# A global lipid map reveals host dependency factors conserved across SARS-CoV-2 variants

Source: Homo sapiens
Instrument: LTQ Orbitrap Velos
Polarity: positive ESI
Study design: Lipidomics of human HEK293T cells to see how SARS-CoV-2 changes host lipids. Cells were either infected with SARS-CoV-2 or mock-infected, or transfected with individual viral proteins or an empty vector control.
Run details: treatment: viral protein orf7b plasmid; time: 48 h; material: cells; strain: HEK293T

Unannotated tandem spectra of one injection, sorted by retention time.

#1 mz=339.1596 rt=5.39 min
97.1021|25
142.9394|1000
339.1594|664

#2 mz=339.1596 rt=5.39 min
83.1114|65
97.1096|59
105.1110|52
128.1407|70
142.9224|1000
145.1837|49
159.1934|45
161.1311|37
167.1799|86
169.1785|49
170.1159|50
191.1960|41
202.1667|43
219.2375|27
223.0584|31
231.2218|46
265.1962|536
278.9043|157
300.3761|30
303.3036|198
311.2301|101
321.3167|507

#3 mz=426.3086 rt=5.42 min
103.1051|77
191.0443|23
201.1720|79
235.0563|54
245.1809|145
279.1254|20
297.0909|170
408.4512|121
409.2176|1000

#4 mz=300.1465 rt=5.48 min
103.8992|7
123.8827|7
127.8568|8
161.0890|7
161.1881|8
202.9636|7
224.9880|8
252.8472|8
300.1462|1000

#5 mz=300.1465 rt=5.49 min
81.0153|22
108.0072|45
127.0599|24
174.1796|60
199.0609|45
227.1007|47
238.2980|231
243.1889|102
254.3095|24
256.2646|37
264.2459|48
265.2350|60
266.0460|49
273.2946|69
281.2049|45
282.3537|1000
283.2542|332
283.9770|23

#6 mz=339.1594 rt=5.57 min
83.0592|40
84.0986|60
88.1167|63
95.1285|48
109.1476|53
142.9219|1000
151.1559|55
177.1602|107
237.2296|42
247.2958|84
248.1864|29
252.2297|51
257.1138|59
265.2700|239
268.3063|31
276.1456|51
277.1907|63
279.2444|79
283.2708|81
304.3322|69
321.2194|510
322.3778|110

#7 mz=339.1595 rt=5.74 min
83.0667|25
97.0758|30
109.1406|34
111.1290|47
127.0621|23
133.1003|23
135.0885|39
142.9146|1000
208.2573|30
225.9353|27
247.2890|35
279.2203|114
293.2030|21
297.2202|28
303.2613|55
311.3565|26
321.2839|452
322.2359|64

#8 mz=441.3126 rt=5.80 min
117.0623|85
133.0977|48
177.1581|38
227.1768|29
291.2549|71
298.3456|26
313.7495|45
315.1932|1000
335.3375|32
352.2606|23
382.3886|136
383.2563|290
423.4254|85
424.3377|81

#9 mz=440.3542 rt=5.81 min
146.1797|178
185.0828|26
224.8889|47
226.9781|51
280.3409|42
283.1801|28
289.2563|27
311.3612|36
328.7891|63
339.2766|66
340.3619|62
353.2663|84
355.3005|187
359.4079|33
380.2851|86
392.3106|58
399.2222|78
403.3637|30
412.1091|24
422.4609|287
423.4591|1000
431.9499|34

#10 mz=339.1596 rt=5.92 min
84.0903|22
121.0403|75
123.1570|81
135.0992|96
140.1555|23
142.1293|33
142.9439|1000
151.0954|68
177.1982|44
179.1613|22
183.1681|35
209.0901|27
213.2001|20
247.2196|135
256.9833|25
265.3251|309
281.3153|59
294.3192|24
303.2627|209
320.6780|145
322.2998|80

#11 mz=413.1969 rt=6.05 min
164.8169|164
202.8927|157
207.1717|98
223.1020|89
225.1035|92
233.2073|135
241.2854|69
255.1579|160
285.2802|96
313.1937|220
315.2110|98
323.3576|191
325.1097|79
341.3585|107
349.2903|103
353.2868|1000
355.2881|309
378.2279|75
394.3085|263
395.4191|417
396.3844|155
404.6757|146

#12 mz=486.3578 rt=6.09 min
275.2081|30
291.2360|21
292.2653|31
347.3598|65
348.3804|168
359.2751|73
360.2242|99
367.3503|21
398.3477|23
399.2538|1000
426.4490|23
428.1907|183
429.1799|28
451.2933|28
467.9373|91
468.8212|221
469.4498|981

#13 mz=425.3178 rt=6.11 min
117.0357|1000
153.0273|23
180.9874|23
276.1603|22
320.3200|27
325.2715|25
337.2701|26
351.2304|23
352.1884|31
365.3039|74
367.3562|162
407.2686|113
408.3376|35

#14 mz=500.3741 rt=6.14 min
97.9709|32
98.9170|38
101.8488|42
102.1283|1000
169.8083|34
257.9807|35
359.2601|191
430.0799|47

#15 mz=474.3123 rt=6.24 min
201.0866|158
216.2504|167
227.1085|182
332.2541|175
339.3646|292
350.3235|231
353.3849|160
354.2395|322
355.3295|242
364.4042|162
385.1893|163
386.1364|260
393.1638|491
394.3248|330
395.3548|181
402.3723|271
407.4343|281
415.3163|203
416.3243|654
430.3570|165
456.5380|1000
457.3886|580

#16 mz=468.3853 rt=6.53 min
102.0792|1000
104.1447|76
160.1767|49
184.0828|171
423.3010|330
450.2660|563
451.3531|189

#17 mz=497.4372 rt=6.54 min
104.1107|31
125.0159|25
168.0658|29
184.1236|124
185.2213|39
186.1301|48
194.8936|37
195.9467|35
240.9299|68
353.1523|77
354.1299|32
355.3699|30
424.3436|25
430.2821|136
436.2299|24
437.2195|25
441.4490|126
452.4788|35
470.7822|43
479.3782|316
480.4973|1000
488.7723|49

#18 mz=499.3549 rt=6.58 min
117.1394|22
128.9652|29
133.0641|35
177.0676|49
229.9109|74
271.1736|35
306.3196|37
327.7678|104
341.2866|25
350.0608|40
360.8118|377
384.4587|65
392.7523|195
393.4025|58
413.4149|54
423.4453|21
440.7073|296
441.3215|1000
481.3358|55
482.3400|262
490.8354|643
491.4586|116

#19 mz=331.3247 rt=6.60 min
268.2652|114
269.2684|274
270.2715|1000

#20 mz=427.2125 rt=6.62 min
111.1530|106
129.0106|420
163.1251|116
185.0554|125
217.9522|93
237.1005|112
268.3348|238
269.1359|719
287.2810|395
295.2039|125
297.2782|93
313.2268|224
315.2324|310
343.6575|95
345.1536|411
366.3458|533
367.1438|285
369.1651|99
392.2157|115
409.1734|1000
410.1672|167
418.1913|158

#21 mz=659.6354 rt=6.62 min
315.1729|122
321.2386|218
354.1427|121
427.2781|258
443.2025|122
459.3666|176
478.5472|208
479.2911|175
513.2915|184
517.1712|135
555.3857|119
561.3678|203
566.4581|161
574.1065|152
577.2852|240
579.4152|164
599.1830|124
601.3164|423
602.1802|130
623.6232|205
641.7414|457
642.6155|1000

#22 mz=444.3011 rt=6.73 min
158.0196|42
164.0870|40
193.2148|64
222.0265|43
302.8586|45
308.2677|38
317.1996|39
318.2851|64
332.2404|50
343.1776|60
344.2996|105
353.2819|95
359.3917|47
366.2174|70
369.0295|82
376.4324|43
385.3082|64
386.2668|139
391.2656|51
409.3499|62
426.4234|136
427.3311|1000

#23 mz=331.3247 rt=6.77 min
268.2651|130
269.2683|273
270.2715|1000

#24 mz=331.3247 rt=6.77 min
268.3373|230
269.3346|998
270.3113|1000

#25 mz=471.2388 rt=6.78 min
195.1552|150
222.9866|191
271.2905|81
287.1621|115
329.1622|74
353.2079|74
359.2049|118
363.2795|229
364.3996|359
383.1653|132
389.0619|150
399.3794|114
403.1498|87
410.9606|299
413.2910|296
415.3440|106
426.3546|87
433.2072|116
453.4329|1000
454.5558|175
462.3657|594
463.4653|302

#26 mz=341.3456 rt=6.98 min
84.0373|1000
85.0510|467
113.9885|262
115.0400|129
267.3344|185
268.3037|91
322.2236|212

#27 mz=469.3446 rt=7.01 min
117.0367|229
123.0612|36
181.0753|25
213.1645|94
217.1128|26
265.0758|32
283.1412|116
297.3437|80
315.3167|27
329.1882|41
330.2844|27
331.2288|34
355.1960|38
382.4428|37
387.1817|35
389.3021|64
409.9211|91
411.1708|1000
428.2967|26
451.4001|282
452.4434|339
460.9984|81

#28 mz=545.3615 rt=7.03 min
133.0261|23
184.1273|25
318.2430|31
329.3750|31
364.9258|28
386.1894|25
397.3376|25
401.3458|22
433.3260|23
444.8316|111
463.1876|60
468.1747|281
473.7204|1000
474.4686|83
485.3378|189
486.1566|54
487.5450|24
494.4923|28
502.5417|23
509.6816|44
527.3843|291
528.3346|79

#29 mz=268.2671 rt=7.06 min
82.9562|79
142.0751|779
152.0653|109
187.0317|217
205.2294|156
208.2430|1000
211.2423|44
212.0317|290
226.2852|60
234.8030|198
236.1167|296
240.2588|527
250.2542|687
251.1281|896

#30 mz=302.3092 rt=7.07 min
106.0795|30
241.2369|1000
256.2883|22
285.2717|40

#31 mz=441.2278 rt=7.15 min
133.0965|53
165.0487|42
209.1637|21
227.0606|29
291.2330|51
315.1387|838
326.9833|58
335.2303|22
356.9079|35
383.4109|24
422.0251|23
423.2651|105
424.1816|93
432.1167|1000
432.8607|189

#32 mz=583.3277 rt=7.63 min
267.1111|21
299.2197|22
303.2589|25
337.1545|20
341.3621|433
348.9704|39
369.1876|21
421.4059|28
441.3982|22
442.3863|175
480.3997|29
489.5020|24
498.3764|144
525.5102|46
527.4402|33
537.5945|21
563.5381|23
564.5117|47
565.3441|1000
566.4853|85

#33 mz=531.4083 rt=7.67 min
104.1075|46
184.0742|1000
185.0779|393
186.0786|259
472.2829|24
513.3994|21
531.4083|24

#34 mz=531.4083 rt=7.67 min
124.9415|21
184.0123|1000
184.9940|325
186.0019|108
472.2934|27
511.4927|33
512.3971|670
513.3787|420

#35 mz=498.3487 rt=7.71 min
104.0540|90
105.0828|37
184.0671|344
185.0634|142
186.0598|78
478.4045|38
479.4138|468
480.3961|1000

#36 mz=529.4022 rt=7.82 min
104.1077|482
184.0747|1000
258.1122|28
346.3356|28
511.3926|86
529.4034|251

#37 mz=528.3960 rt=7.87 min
104.1075|494
177.8371|32
184.0743|1000
187.0560|38
213.7911|32
216.8603|39
228.8661|32
289.1980|39
323.8005|37
332.2547|30
347.8044|35
348.0267|41
352.6658|32
414.9956|36
455.4581|38
476.1624|51
511.3896|200

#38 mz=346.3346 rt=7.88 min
81.0633|94
83.0987|53
97.0837|108
98.1197|42
107.0893|66
111.0911|65
121.0993|242
122.0488|59
125.1587|40
135.0905|319
136.1623|56
137.1091|35
139.1348|53
149.1057|143
150.1505|59
153.1644|35
156.0743|36
158.1930|111
163.1804|61
165.1234|36
254.3062|500
272.3170|1000

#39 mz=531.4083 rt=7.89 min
104.1076|442
105.1108|116
167.9808|22
184.0744|1000
185.0780|280
186.0789|71
347.3382|23
512.3950|88
513.3972|29

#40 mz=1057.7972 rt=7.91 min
104.1076|544
184.0745|725
258.1119|25
511.3920|142
529.4027|1000
530.4058|30

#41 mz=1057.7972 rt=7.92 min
511.4906|272
528.7188|92
529.7072|1000
530.5408|21
543.4544|106
632.1355|88
632.7999|593

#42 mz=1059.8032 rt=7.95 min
104.1076|756
105.1109|143
184.0745|1000
185.0782|177
186.0788|66
258.1111|28
492.3127|40
511.3915|71
512.3946|103
513.3989|60
529.4023|428
530.4058|650
531.4089|426

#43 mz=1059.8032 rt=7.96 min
511.4267|110
512.4536|153
513.4570|78
528.5429|24
529.4688|786
530.4399|1000
531.4303|519
532.1591|28
543.5035|48
544.4755|71
545.4666|35
551.4371|48
632.5488|171
633.5622|265
634.5435|151
1000.8987|22

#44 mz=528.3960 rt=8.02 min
94.0914|24
104.1076|417
121.0960|26
143.1342|25
173.1547|22
184.0744|1000
226.1969|24
230.8055|23
307.8851|24
366.8752|23
395.7069|27
427.4304|27
452.3139|27
456.7412|35
500.4126|26
511.3913|170

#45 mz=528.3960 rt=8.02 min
184.0682|402
510.4437|1000
511.4200|291

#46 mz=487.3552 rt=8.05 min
426.3386|64
469.2933|839
469.8979|1000

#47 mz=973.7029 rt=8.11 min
346.3825|177
469.4008|145
486.2206|39
487.3815|1000
488.3580|25
912.7031|51

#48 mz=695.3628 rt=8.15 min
183.9868|1000
185.1752|122
333.4135|97
365.1863|73
367.1564|64
385.0751|77
406.0624|117
409.4229|83
455.2708|64
506.4722|84
507.4441|98
527.4424|90
531.4257|136
551.5475|62
607.7313|73
613.3140|127
635.4687|83
637.4265|60
651.5146|220
676.7108|164
677.4639|231
678.4850|74

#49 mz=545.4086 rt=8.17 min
104.1075|290
144.0470|51
148.8224|53
216.0654|89
252.0898|48
266.8848|49
273.9786|65
279.3443|61
288.0900|50
298.1060|47
346.3352|1000
464.1786|50
485.2663|97
486.2711|404
507.1657|57
530.7416|51
545.4058|101

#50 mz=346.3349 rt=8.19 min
93.1013|139
95.0643|424
96.0855|121
97.0973|156
99.0563|137
107.0853|163
109.0596|260
111.1343|196
115.1191|142
121.1203|462
124.9689|128
135.0592|499
144.1095|123
149.1673|263
253.2780|120
254.2468|583
270.3255|173
272.2646|1000
286.2304|119
298.2961|561
310.3645|187
328.3755|762

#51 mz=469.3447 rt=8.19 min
91.9472|49
93.0898|54
123.0578|49
150.9068|60
155.0112|902
156.0175|107
202.9765|54
239.0488|60
254.2881|157
272.2983|367
283.1772|65
315.3405|497
341.7862|57
346.3355|114
413.0583|172
460.8529|50
469.3445|1000

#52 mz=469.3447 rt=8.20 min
155.0308|30
315.2872|63
425.1326|51
426.3187|1000
450.3440|44
451.4333|150

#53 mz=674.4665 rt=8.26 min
233.2042|22
317.9855|22
489.3252|88
527.2645|82
531.4764|135
543.7827|129
545.1777|1000
558.5111|24
582.5923|22
583.3654|182
589.4971|41
599.9559|62
601.1616|785
602.2473|70
610.9991|21
613.3673|53
615.4706|124
639.4941|174
655.6392|97
656.6899|327
657.4925|239
658.7663|21

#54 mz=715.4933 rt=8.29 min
284.2532|163
370.3021|257
385.7911|295
387.2100|200
409.0417|283
419.1489|215
459.3150|404
471.4819|212
527.4597|362
529.4878|339
587.5166|166
617.5060|177
630.1738|283
633.1606|410
655.5810|800
657.3113|682
671.6209|386
687.6053|200
692.1296|248
696.8832|228
697.6008|1000
698.5237|273

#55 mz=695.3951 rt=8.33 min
289.2969|275
308.2949|277
395.3794|259
403.2749|390
425.6618|298
429.0227|275
451.3496|299
505.4031|294
506.4221|533
507.6616|668
527.4545|238
551.5917|512
583.5930|229
609.9100|413
611.4484|379
613.4700|711
633.4574|271
639.5058|916
665.4726|398
677.3827|1000
678.5413|463
687.0601|266

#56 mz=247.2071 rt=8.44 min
57.0411|28
108.9859|35
121.1333|24
123.1549|60
133.1227|22
135.1539|57
149.0618|94
151.1214|45
159.1075|81
161.1524|133
163.1573|123
165.2069|27
173.1870|205
175.0970|285
187.2297|59
189.2304|161
191.1577|61
229.1780|1000

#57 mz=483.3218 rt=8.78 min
104.1146|43
143.0550|84
171.1165|453
185.1043|33
200.0482|41
208.1284|41
212.2555|39
221.0850|34
227.0885|1000
258.3102|32
284.1421|65
295.2342|37
326.2589|39
349.2651|32
363.2752|40
401.2872|79
423.4876|174
447.4776|36
462.2674|64
465.4233|404
466.5008|436
474.8798|126

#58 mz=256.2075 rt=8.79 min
72.0512|53
74.1024|57
87.1052|52
143.1456|128
156.1690|1000
179.1594|57
188.2140|153
211.9901|47
221.2291|155
238.1590|691
239.1297|251

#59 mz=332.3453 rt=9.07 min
106.1407|36
145.9298|36
171.2114|23
196.2331|28
220.2026|32
247.0208|24
270.3022|48
288.2764|28
303.0968|41
313.3168|1000
314.3578|208
315.2509|26

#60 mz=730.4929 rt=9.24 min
299.2477|29
323.2720|21
379.2910|57
489.2004|56
527.3295|101
543.4664|35
544.6417|159
545.3121|297
583.3725|415
599.9404|138
601.1876|1000
601.9757|32
639.5294|59
648.4530|26
657.1252|120
670.0002|26
695.5283|76
712.6201|58
713.6440|481
